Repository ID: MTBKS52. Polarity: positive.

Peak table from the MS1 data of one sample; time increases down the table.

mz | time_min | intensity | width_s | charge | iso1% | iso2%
492.411 | 16.30 | 1.5e1 | 7 | - | - | -
703.646 | 16.30 | 1.5e1 | 7 | - | - | -
648.590 | 16.30 | 6.5e1 | 9 | - | - | -
579.524 | 16.30 | 5.4e1 | 8 | - | - | -
522.467 | 16.30 | 4.9e1 | 5 | - | - | -
690.633 | 16.30 | 4.2e1 | 7 | - | - | -
659.561 | 16.30 | 3.2e1 | 10 | - | - | -
143.966 | 16.30 | 2.8e1 | 5 | - | - | -
697.590 | 16.30 | 1.6e1 | 4 | - | - | -
273.158 | 16.31 | 3.3e1 | 5 | - | - | -
140.997 | 16.31 | 2.3e1 | 10 | - | - | -
699.573 | 16.31 | 2.1e1 | 5 | - | - | -
413.233 | 16.32 | 3.1e1 | 5 | - | - | -
627.516 | 16.32 | 2.5e1 | 8 | - | - | -
604.527 | 16.33 | 8.1e1 | 10 | - | - | -
538.503 | 16.33 | 6.2e1 | 7 | - | - | -
672.582 | 16.33 | 4.7e1 | 9 | - | - | -
656.564 | 16.33 | 3.9e1 | 6 | - | - | -
512.480 | 16.33 | 3.6e1 | 7 | - | - | -
184.983 | 16.33 | 3.4e1 | 7 | - | - | -
539.498 | 16.33 | 2.9e1 | 10 | - | - | -
571.439 | 16.33 | 2.1e1 | 5 | - | - | -
103.963 | 16.33 | 2.0e1 | 5 | - | - | -
552.507 | 16.34 | 7.1e1 | 9 | - | - | -
636.593 | 16.34 | 6.7e1 | 9 | - | - | -
581.531 | 16.34 | 4.8e1 | 6 | - | - | -
600.494 | 16.34 | 4.1e1 | 12 | - | - | -
718.658 | 16.34 | 3.1e1 | 4 | - | - | -
504.426 | 16.34 | 1.8e1 | 7 | - | - | -
681.548 | 16.34 | 1.7e1 | 5 | - | - | -
564.502 | 16.35 | 7.3e1 | 4 | - | - | -
576.503 | 16.35 | 6.7e1 | 18 | - | - | -
674.596 | 16.35 | 5.2e1 | 4 | - | - | -
536.469 | 16.35 | 5.1e1 | 5 | - | - | -
565.498 | 16.35 | 4.3e1 | 4 | - | - | -
146.987 | 16.35 | 3.4e1 | 4 | - | - | -
640.542 | 16.35 | 3.4e1 | 4 | - | - | -
661.582 | 16.35 | 3.3e1 | 3 | - | - | -
721.525 | 16.35 | 2.6e1 | 7 | - | - | -
217.098 | 16.35 | 2.5e1 | 5 | - | - | -
657.541 | 16.35 | 2.2e1 | 4 | - | - | -
243.873 | 16.35 | 1.8e1 | 5 | - | - | -
170.094 | 16.35 | 1.5e1 | 6 | - | - | -
618.546 | 16.35 | 7.6e1 | 45 | - | - | -
646.574 | 16.35 | 6.9e1 | 21 | 1 | 65 | -
732.657 | 16.35 | 3.2e1 | 9 | - | - | -
698.576 | 16.35 | 2.8e1 | 5 | - | - | -
521.445 | 16.35 | 1.6e1 | 6 | - | - | -
610.569 | 16.36 | 7.0e1 | 13 | - | - | -
588.504 | 16.36 | 6.1e1 | 27 | - | - | -
562.496 | 16.36 | 5.4e1 | 7 | - | - | -
540.506 | 16.36 | 5.3e1 | 7 | - | - | -
526.498 | 16.36 | 4.0e1 | 4 | - | - | -
629.515 | 16.36 | 2.9e1 | 11 | - | - | -
662.604 | 16.37 | 6.6e1 | 12 | - | - | -
586.480 | 16.37 | 3.1e1 | 7 | - | - | -
587.474 | 16.37 | 2.7e1 | 10 | - | - | -
625.603 | 16.37 | 2.5e1 | 3 | - | - | -
547.462 | 16.37 | 2.2e1 | 7 | - | - | -
557.439 | 16.37 | 1.8e1 | 3 | - | - | -
562.483 | 16.38 | 6.0e1 | 7 | 1 | 58 | -
484.456 | 16.38 | 2.1e1 | 6 | - | - | -
500.486 | 16.38 | 1.7e1 | 5 | - | - | -
624.582 | 16.39 | 7.3e1 | 10 | - | - | -
590.525 | 16.39 | 6.6e1 | 7 | - | - | -
522.468 | 16.39 | 4.1e1 | 2 | - | - | -
754.673 | 16.39 | 1.4e1 | 5 | - | - | -
660.584 | 16.40 | 6.3e1 | 7 | - | - | -
536.481 | 16.40 | 4.8e1 | 20 | - | - | -
579.534 | 16.40 | 4.2e1 | 6 | - | - | -
146.983 | 16.40 | 3.5e1 | 21 | - | - | -
143.957 | 16.40 | 2.3e1 | 4 | - | - | -
758.658 | 16.40 | 2.0e1 | 5 | - | - | -
639.157 | 16.40 | 1.8e1 | 7 | - | - | -
528.516 | 16.40 | 1.8e1 | 3 | - | - | -
591.516 | 16.40 | 5.7e1 | 7 | - | - | -
658.574 | 16.40 | 5.3e1 | 12 | - | - | -
611.581 | 16.40 | 3.1e1 | 10 | - | - | -
614.134 | 16.40 | 2.0e1 | 4 | - | - | -
838.513 | 16.40 | 1.9e1 | 5 | - | - | -
468.425 | 16.40 | 1.9e1 | 5 | - | - | -
760.694 | 16.40 | 1.4e1 | 4 | - | - | -
621.561 | 16.41 | 5.5e1 | 13 | - | - | -
677.613 | 16.41 | 3.0e1 | 2 | - | - | -
542.524 | 16.41 | 2.4e1 | 4 | - | - | -
481.404 | 16.41 | 1.6e1 | 4 | - | - | -
594.552 | 16.42 | 8.2e1 | 13 | - | - | -
612.137 | 16.42 | 6.3e1 | 12 | - | - | -
607.537 | 16.42 | 6.2e1 | 4 | - | - | -
664.616 | 16.42 | 5.8e1 | 16 | - | - | -
674.601 | 16.42 | 4.8e1 | 4 | - | - | -
716.645 | 16.42 | 2.9e1 | 4 | - | - | -
549.477 | 16.42 | 2.8e1 | 7 | - | - | -
561.484 | 16.42 | 2.7e1 | 5 | - | - | -
539.494 | 16.42 | 2.5e1 | 7 | - | - | -
533.433 | 16.42 | 2.4e1 | 10 | - | - | -
136.022 | 16.42 | 2.1e1 | 7 | - | - | -
728.646 | 16.42 | 1.8e1 | 2 | - | - | -
259.146 | 16.42 | 1.4e1 | 4 | - | - | -
609.569 | 16.43 | 5.0e1 | 4 | - | - | -
603.512 | 16.43 | 4.6e1 | 9 | - | - | -
654.544 | 16.43 | 3.2e1 | 6 | - | - | -
794.499 | 16.43 | 1.9e1 | 4 | - | - | -
585.441 | 16.43 | 1.9e1 | 8 | - | - | -
676.615 | 16.44 | 4.8e1 | 6 | - | - | -
614.516 | 16.44 | 4.2e1 | 4 | - | - | -
565.501 | 16.44 | 4.1e1 | 11 | - | - | -
215.119 | 16.44 | 2.5e1 | 4 | - | - | -
158.965 | 16.44 | 2.5e1 | 18 | - | - | -
581.542 | 16.45 | 6.0e1 | 3 | - | - | -
602.514 | 16.45 | 5.9e1 | 18 | - | - | -
652.600 | 16.45 | 4.5e1 | 4 | - | - | -
129.991 | 16.45 | 3.2e1 | 13 | - | - | -
569.543 | 16.45 | 3.2e1 | 3 | - | - | -
229.134 | 16.45 | 3.1e1 | 13 | - | - | -
671.571 | 16.45 | 2.7e1 | 9 | - | - | -
730.638 | 16.45 | 2.6e1 | 5 | - | - | -
182.963 | 16.45 | 1.6e1 | 7 | - | - | -
486.457 | 16.45 | 1.4e1 | 3 | - | - | -
548.471 | 16.46 | 4.9e1 | 17 | - | - | -
749.486 | 16.46 | 4.6e1 | 3 | - | - | -
661.583 | 16.46 | 3.8e1 | 7 | - | - | -
624.151 | 16.46 | 3.4e1 | 7 | - | - | -
631.552 | 16.46 | 3.1e1 | 4 | - | - | -
509.463 | 16.46 | 1.7e1 | 4 | - | - | -
124.094 | 16.46 | 1.4e1 | 5 | - | - | -
633.551 | 16.46 | 5.3e1 | 12 | - | - | -
642.538 | 16.46 | 4.3e1 | 7 | - | - | -
623.573 | 16.46 | 4.2e1 | 5 | - | - | -
658.571 | 16.46 | 3.9e1 | 4 | - | - | -
512.472 | 16.46 | 3.2e1 | 4 | - | - | -
716.630 | 16.46 | 2.9e1 | 4 | - | - | -
693.643 | 16.46 | 2.1e1 | 4 | - | - | -
740.660 | 16.46 | 1.6e1 | 4 | - | - | -
648.592 | 16.47 | 6.6e1 | 5 | - | - | -
524.476 | 16.47 | 5.3e1 | 7 | - | - | -
638.598 | 16.47 | 5.0e1 | 6 | - | - | -
273.158 | 16.47 | 3.8e1 | 9 | - | - | -
611.590 | 16.47 | 2.8e1 | 3 | - | - | -
684.577 | 16.47 | 2.5e1 | 4 | - | - | -
559.446 | 16.47 | 2.4e1 | 6 | - | - | -
144.982 | 16.48 | 6.9e1 | 3 | - | - | -
630.542 | 16.48 | 6.5e1 | 19 | - | - | -
554.523 | 16.48 | 6.0e1 | 23 | - | - | -
560.477 | 16.48 | 4.0e1 | 3 | - | - | -
577.500 | 16.48 | 3.6e1 | 4 | - | - | -
544.450 | 16.48 | 2.4e1 | 6 | - | - | -
487.333 | 16.48 | 1.8e1 | 5 | - | - | -
660.583 | 16.49 | 5.8e1 | 3 | - | - | -
670.558 | 16.49 | 3.3e1 | 4 | - | - | -
600.500 | 16.49 | 2.9e1 | 6 | - | - | -
535.464 | 16.49 | 2.2e1 | 4 | - | - | -
484.443 | 16.49 | 1.9e1 | 5 | - | - | -
579.524 | 16.50 | 4.3e1 | 9 | - | - | -
614.507 | 16.50 | 3.3e1 | 4 | - | - | -
182.191 | 16.50 | 2.8e1 | 4 | - | - | -
494.434 | 16.50 | 2.7e1 | 5 | - | - | -
621.394 | 16.50 | 2.6e1 | 6 | - | - | -
520.437 | 16.50 | 2.6e1 | 3 | - | - | -
556.533 | 16.50 | 2.5e1 | 6 | - | - | -
139.987 | 16.50 | 2.1e1 | 5 | - | - | -
674.591 | 16.51 | 5.0e1 | 4 | - | - | -
607.553 | 16.51 | 4.3e1 | 9 | - | - | -
702.620 | 16.51 | 3.4e1 | 5 | - | - | -
549.490 | 16.51 | 2.9e1 | 5 | - | - | -
535.447 | 16.51 | 2.7e1 | 4 | - | - | -
532.450 | 16.51 | 2.4e1 | 8 | - | - | -
391.270 | 16.51 | 1.9e1 | 4 | - | - | -
519.431 | 16.51 | 1.9e1 | 4 | - | - | -
613.124 | 16.51 | 1.5e1 | 5 | - | - | -
697.586 | 16.51 | 1.5e1 | 3 | - | - | -
663.604 | 16.51 | 4.5e1 | 6 | - | - | -
591.525 | 16.51 | 4.3e1 | 4 | - | - | -
577.508 | 16.51 | 4.2e1 | 5 | - | - | -
265.958 | 16.51 | 4.1e1 | 4 | - | - | -
510.469 | 16.51 | 3.3e1 | 9 | - | - | -
587.495 | 16.51 | 2.4e1 | 5 | - | - | -
304.961 | 16.51 | 2.0e1 | 4 | - | - | -
726.638 | 16.51 | 1.9e1 | 5 | - | - | -
596.553 | 16.52 | 6.7e1 | 8 | - | - | -
632.566 | 16.52 | 6.2e1 | 3 | - | - | -
619.544 | 16.52 | 4.4e1 | 11 | - | - | -
640.536 | 16.52 | 4.0e1 | 5 | - | - | -
647.582 | 16.52 | 3.7e1 | 4 | - | - | -
643.535 | 16.52 | 3.3e1 | 11 | - | - | -
170.096 | 16.52 | 1.8e1 | 12 | - | - | -
676.609 | 16.53 | 5.5e1 | 14 | - | - | -
413.249 | 16.53 | 5.4e1 | 4 | - | - | -
540.499 | 16.53 | 4.1e1 | 7 | - | - | -
710.618 | 16.53 | 3.1e1 | 3 | - | - | -
549.468 | 16.53 | 3.1e1 | 7 | - | - | -
507.446 | 16.53 | 1.6e1 | 4 | - | - | -
566.526 | 16.54 | 7.6e1 | 7 | - | - | -
540.510 | 16.54 | 4.8e1 | 8 | - | - | -
603.520 | 16.54 | 4.4e1 | 9 | - | - | -
628.525 | 16.54 | 3.6e1 | 10 | - | - | -
687.577 | 16.54 | 2.4e1 | 4 | - | - | -
622.580 | 16.55 | 7.9e1 | 5 | 1 | 54 | -
595.551 | 16.55 | 5.4e1 | 5 | - | - | -
609.555 | 16.55 | 5.3e1 | 9 | - | - | -
